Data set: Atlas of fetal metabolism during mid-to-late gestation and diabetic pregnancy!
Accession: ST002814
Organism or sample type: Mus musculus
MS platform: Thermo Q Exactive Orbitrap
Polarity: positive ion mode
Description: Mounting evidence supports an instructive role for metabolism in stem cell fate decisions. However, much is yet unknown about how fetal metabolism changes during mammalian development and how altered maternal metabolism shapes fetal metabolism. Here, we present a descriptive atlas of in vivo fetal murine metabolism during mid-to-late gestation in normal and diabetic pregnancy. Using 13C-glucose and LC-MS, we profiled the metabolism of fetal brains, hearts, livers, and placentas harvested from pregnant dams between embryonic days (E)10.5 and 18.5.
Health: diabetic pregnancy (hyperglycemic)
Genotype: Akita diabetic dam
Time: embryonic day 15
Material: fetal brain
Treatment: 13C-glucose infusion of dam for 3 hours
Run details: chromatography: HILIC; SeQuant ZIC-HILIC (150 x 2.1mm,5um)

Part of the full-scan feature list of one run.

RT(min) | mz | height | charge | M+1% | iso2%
14.24 | 337.898 | 1.4e5 | - | - | -
14.24 | 354.924 | 1.0e5 | - | - | -
14.24 | 359.879 | 4.0e4 | - | - | -
14.24 | 342.853 | 3.6e4 | - | - | -
14.24 | 364.835 | 3.2e4 | - | - | -
14.24 | 400.894 | 1.2e4 | - | - | -
14.24 | 386.817 | 9.9e3 | - | - | -
14.24 | 405.849 | 9.7e3 | - | - | -
14.24 | 416.871 | 5.2e3 | - | - | -
14.24 | 140.959 | 4.7e3 | - | - | -
14.24 | 81.045 | 4.7e3 | - | - | -
14.24 | 185.153 | 4.1e3 | - | - | -
14.30 | 212.051 | 1.4e4 | - | - | -
14.30 | 212.114 | 1.2e4 | - | - | -
14.30 | 213.132 | 4.7e3 | - | - | -
14.30 | 290.904 | 4.2e3 | - | - | -
14.30 | 172.109 | 3.9e3 | - | - | -
14.42 | 104.099 | 8.0e3 | - | - | -
14.42 | 316.160 | 4.3e3 | - | - | -
14.48 | 203.052 | 1.0e4 | - | - | -
14.60 | 103.087 | 6.0e3 | - | - | -
14.60 | 244.932 | 5.3e3 | - | - | -
14.60 | 118.091 | 4.8e3 | - | - | -
14.60 | 100.039 | 4.4e3 | - | - | -
14.65 | 193.094 | 6.4e4 | - | - | -
14.65 | 103.123 | 5.8e3 | - | - | -
14.65 | 139.111 | 4.3e3 | - | - | -
14.65 | 144.138 | 4.2e3 | - | - | -
14.71 | 212.125 | 4.0e4 | - | - | -
14.71 | 153.091 | 4.9e3 | - | - | -
14.77 | 212.059 | 4.9e4 | - | - | -
14.77 | 434.890 | 2.3e4 | - | - | -
14.77 | 497.886 | 9.1e3 | - | - | -
14.77 | 174.148 | 4.5e3 | - | - | -
14.83 | 212.014 | 5.1e4 | - | - | -
14.83 | 212.179 | 4.4e4 | - | - | -
14.83 | 417.864 | 9.2e3 | - | - | -
14.83 | 212.071 | 8.3e3 | - | - | -
14.89 | 439.846 | 5.7e3 | - | - | -
14.89 | 450.009 | 5.0e3 | - | - | -
14.89 | 312.999 | 4.7e3 | - | - | -
14.95 | 277.094 | 9.6e3 | - | - | -
14.95 | 179.010 | 5.4e3 | - | - | -
14.95 | 118.082 | 4.6e3 | - | - | -
14.95 | 384.220 | 4.5e3 | - | - | -
15.01 | 197.008 | 1.1e4 | - | - | -
15.01 | 332.053 | 4.6e3 | - | - | -
15.01 | 331.001 | 4.1e3 | - | - | -
15.07 | 212.061 | 6.3e4 | 1 | 7 | -
15.07 | 209.068 | 4.1e4 | - | - | -
15.07 | 212.074 | 1.2e4 | - | - | -
15.07 | 171.088 | 8.0e3 | - | - | -
15.07 | 239.963 | 8.0e3 | - | - | -
15.07 | 118.072 | 7.6e3 | - | - | -
15.07 | 118.091 | 4.8e3 | - | - | -
15.07 | 121.973 | 4.2e3 | - | - | -
15.13 | 142.051 | 5.3e3 | - | - | -
15.13 | 195.974 | 4.8e3 | - | - | -
15.13 | 178.902 | 4.3e3 | - | - | -
15.13 | 218.935 | 4.3e3 | - | - | -
15.19 | 212.127 | 6.2e4 | - | - | -
15.19 | 169.047 | 5.9e3 | - | - | -
15.19 | 223.985 | 5.6e3 | - | - | -
15.19 | 199.014 | 4.4e3 | - | - | -
15.19 | 117.091 | 4.2e3 | - | - | -
15.25 | 202.917 | 5.1e3 | - | - | -
15.25 | 170.128 | 4.3e3 | - | - | -
15.25 | 220.177 | 4.0e3 | - | - | -
15.30 | 400.884 | 7.1e3 | - | - | -
15.30 | 340.028 | 6.4e3 | - | - | -
15.30 | 170.092 | 4.7e3 | - | - | -
15.36 | 370.981 | 1.7e4 | - | - | -
15.36 | 347.980 | 5.6e3 | - | - | -
15.36 | 334.960 | 4.7e3 | - | - | -
15.42 | 190.143 | 5.2e3 | - | - | -
15.42 | 205.118 | 4.8e3 | - | - | -
15.42 | 262.123 | 4.5e3 | - | - | -
15.48 | 280.983 | 9.1e3 | - | - | -
15.48 | 137.980 | 4.7e3 | - | - | -
15.48 | 135.080 | 4.4e3 | - | - | -
15.53 | 212.130 | 5.6e4 | - | - | -
15.53 | 377.924 | 5.2e3 | - | - | -
15.53 | 421.320 | 5.0e3 | - | - | -
15.53 | 288.252 | 4.9e3 | - | - | -
15.53 | 206.138 | 3.9e3 | - | - | -
15.59 | 432.885 | 7.9e3 | - | - | -
15.59 | 252.048 | 6.6e3 | - | - | -
15.59 | 226.107 | 5.6e3 | - | - | -
15.65 | 141.050 | 4.1e4 | - | - | -
15.65 | 183.097 | 5.2e3 | - | - | -
15.71 | 286.200 | 4.8e3 | - | - | -
15.71 | 419.891 | 4.5e3 | - | - | -
15.71 | 289.933 | 4.3e3 | - | - | -
15.71 | 221.073 | 4.1e3 | - | - | -
15.76 | 212.058 | 5.1e4 | - | - | -
15.82 | 212.114 | 8.9e3 | - | - | -
15.82 | 212.120 | 5.6e3 | - | - | -
15.82 | 153.050 | 4.3e3 | - | - | -
15.88 | 212.179 | 4.8e4 | - | - | -
15.88 | 212.015 | 3.8e4 | - | - | -
15.88 | 171.172 | 6.3e3 | - | - | -
15.88 | 330.201 | 6.0e3 | - | - | -
15.88 | 312.999 | 4.8e3 | - | - | -
15.88 | 390.876 | 4.1e3 | - | - | -
15.93 | 256.982 | 9.1e3 | - | - | -
15.93 | 83.061 | 4.8e3 | - | - | -
15.93 | 128.082 | 4.5e3 | - | - | -
15.99 | 261.120 | 4.0e4 | 1 | 12 | -
15.99 | 194.098 | 6.2e3 | - | - | -
15.99 | 304.936 | 5.6e3 | - | - | -
15.99 | 379.898 | 4.9e3 | - | - | -
15.99 | 274.930 | 4.9e3 | - | - | -
15.99 | 193.001 | 3.9e3 | - | - | -
15.99 | 332.052 | 3.9e3 | - | - | -
15.99 | 427.930 | 3.9e3 | - | - | -
16.05 | 250.993 | 3.1e4 | - | - | -
16.05 | 123.007 | 5.1e3 | - | - | -
16.11 | 373.944 | 1.6e4 | - | - | -
16.11 | 216.047 | 1.0e4 | - | - | -
16.11 | 118.091 | 4.6e3 | - | - | -
16.11 | 268.103 | 4.4e3 | - | - | -
16.11 | 213.015 | 4.1e3 | - | - | -
16.11 | 150.026 | 4.1e3 | - | - | -
16.11 | 421.320 | 4.0e3 | - | - | -
16.16 | 346.981 | 3.3e4 | - | - | -
16.16 | 251.977 | 2.3e4 | - | - | -
16.16 | 294.024 | 1.0e4 | - | - | -
16.16 | 352.970 | 8.3e3 | - | - | -
16.16 | 453.901 | 7.4e3 | - | - | -
16.16 | 90.111 | 5.0e3 | - | - | -
16.16 | 139.111 | 4.5e3 | - | - | -
16.16 | 300.201 | 4.2e3 | - | - | -
16.16 | 135.080 | 4.0e3 | - | - | -
16.23 | 437.923 | 9.6e3 | - | - | -
16.23 | 331.943 | 5.8e3 | - | - | -
16.23 | 321.912 | 5.2e3 | - | - | -
16.23 | 188.957 | 5.0e3 | - | - | -
16.23 | 214.179 | 4.9e3 | - | - | -
16.23 | 143.070 | 4.8e3 | - | - | -
16.23 | 199.014 | 4.7e3 | - | - | -
16.23 | 200.200 | 4.7e3 | - | - | -
16.23 | 384.220 | 4.7e3 | - | - | -
16.23 | 268.190 | 4.5e3 | - | - | -
16.23 | 367.910 | 4.2e3 | - | - | -
16.34 | 311.944 | 1.2e4 | - | - | -
16.34 | 223.979 | 5.5e3 | - | - | -
16.34 | 352.920 | 5.0e3 | - | - | -
16.34 | 240.997 | 4.1e3 | - | - | -
16.40 | 212.014 | 5.1e4 | - | - | -
16.40 | 212.178 | 4.7e4 | - | - | -
16.40 | 72.081 | 2.3e4 | - | - | -
16.40 | 378.899 | 2.1e4 | - | - | -
16.40 | 325.959 | 5.8e3 | - | - | -
16.40 | 155.990 | 5.5e3 | - | - | -
16.40 | 541.041 | 5.2e3 | - | - | -
16.46 | 212.127 | 6.3e4 | 1 | 8 | -
16.46 | 118.100 | 7.6e3 | - | - | -
16.46 | 621.442 | 7.2e3 | - | - | -
16.46 | 171.120 | 4.6e3 | - | - | -
16.46 | 203.993 | 4.6e3 | - | - | -
16.51 | 212.050 | 1.6e4 | - | - | -
16.51 | 233.967 | 1.6e4 | - | - | -
16.51 | 290.034 | 1.1e4 | - | - | -
16.51 | 240.047 | 9.3e3 | - | - | -
16.51 | 545.997 | 9.1e3 | - | - | -
16.51 | 134.044 | 6.1e3 | - | - | -
16.51 | 259.962 | 5.3e3 | - | - | -
16.51 | 172.169 | 4.4e3 | - | - | -
16.51 | 216.159 | 4.2e3 | - | - | -
16.51 | 112.076 | 4.1e3 | - | - | -
16.51 | 299.257 | 3.9e3 | - | - | -
16.56 | 245.019 | 5.1e3 | - | - | -
16.56 | 249.195 | 4.5e3 | - | - | -
16.62 | 212.010 | 5.2e4 | - | - | -
16.62 | 212.054 | 1.7e4 | - | - | -
16.62 | 275.977 | 7.4e3 | - | - | -
16.62 | 419.913 | 6.3e3 | - | - | -
16.62 | 100.039 | 5.3e3 | - | - | -
16.62 | 116.002 | 4.8e3 | - | - | -
16.62 | 335.944 | 4.6e3 | - | - | -
16.62 | 137.980 | 4.4e3 | - | - | -
16.62 | 262.123 | 4.2e3 | - | - | -
16.68 | 274.993 | 3.0e4 | - | - | -
16.68 | 375.936 | 2.6e4 | - | - | -
16.68 | 157.028 | 1.1e4 | - | - | -
16.68 | 437.897 | 8.4e3 | - | - | -
16.68 | 316.990 | 5.6e3 | - | - | -
16.68 | 136.075 | 4.5e3 | - | - | -
16.68 | 218.110 | 4.5e3 | - | - | -
16.74 | 212.086 | 5.4e4 | - | - | -
16.74 | 351.936 | 4.1e4 | 1 | 14 | -
16.74 | 297.959 | 4.0e4 | - | - | -
16.74 | 221.016 | 1.5e4 | - | - | -
16.74 | 202.068 | 1.4e4 | - | - | -
16.74 | 269.003 | 1.4e4 | - | - | -
16.74 | 452.879 | 1.3e4 | - | - | -
16.74 | 300.922 | 1.3e4 | - | - | -
16.74 | 277.956 | 1.3e4 | - | - | -
16.74 | 403.936 | 9.6e3 | - | - | -
16.74 | 257.966 | 8.8e3 | - | - | -
